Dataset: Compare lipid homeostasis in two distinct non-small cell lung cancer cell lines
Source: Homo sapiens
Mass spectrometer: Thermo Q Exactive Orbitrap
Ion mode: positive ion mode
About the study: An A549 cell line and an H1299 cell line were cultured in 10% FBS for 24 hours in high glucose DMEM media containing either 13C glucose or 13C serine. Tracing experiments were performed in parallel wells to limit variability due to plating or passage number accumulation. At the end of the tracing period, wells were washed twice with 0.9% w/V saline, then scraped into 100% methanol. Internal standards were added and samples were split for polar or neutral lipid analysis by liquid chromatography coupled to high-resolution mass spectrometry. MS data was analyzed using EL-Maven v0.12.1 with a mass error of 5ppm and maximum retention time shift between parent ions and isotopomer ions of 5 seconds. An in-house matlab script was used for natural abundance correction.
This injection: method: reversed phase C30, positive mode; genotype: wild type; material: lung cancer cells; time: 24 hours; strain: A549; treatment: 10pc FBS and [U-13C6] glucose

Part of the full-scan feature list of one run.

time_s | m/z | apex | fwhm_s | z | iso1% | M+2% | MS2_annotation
1956 | 744.6978 | 6.1e6 | 814 | 1 | 54 | - |
1956 | 238.0862 | 2.4e6 | 315 | 1 | 5 | - |
1956 | 420.3187 | 1.7e6 | 474 | - | - | - |
1957 | 354.2847 | 1.7e6 | 705 | - | - | - | C17H40NO6+
1959 | 704.6290 | 5.7e6 | 642 | - | - | - |
1959 | 968.8831 | 4.8e6 | 662 | - | - | - |
1959 | 759.6736 | 2.4e6 | 472 | - | - | - |
1959 | 697.6438 | 1.4e6 | 794 | - | - | - |
1963 | 338.3414 | 2.1e6 | 683 | - | - | - | C22H44NO+
1976 | 745.6574 | 5.9e6 | 501 | - | - | - |
1976 | 725.6879 | 1.7e6 | 360 | - | - | - |
1977 | 237.0829 | 2.3e7 | 351 | - | - | - |
2019 | 723.6020 | 1.2e7 | 110 | 1 | 50 | 12 |
2019 | 707.6058 | 2.8e6 | 97 | - | - | - |
2029 | 774.7081 | 3.0e6 | 849 | - | - | - |
2041 | 740.5770 | 2.2e6 | 97 | - | - | - |
2046 | 775.7113 | 1.6e6 | 848 | 1 | 30 | - |
2052 | 739.5736 | 4.6e6 | 99 | - | - | - |
2056 | 702.6487 | 5.8e6 | 87 | - | - | - |
2057 | 448.2903 | 2.8e6 | 935 | - | - | - |
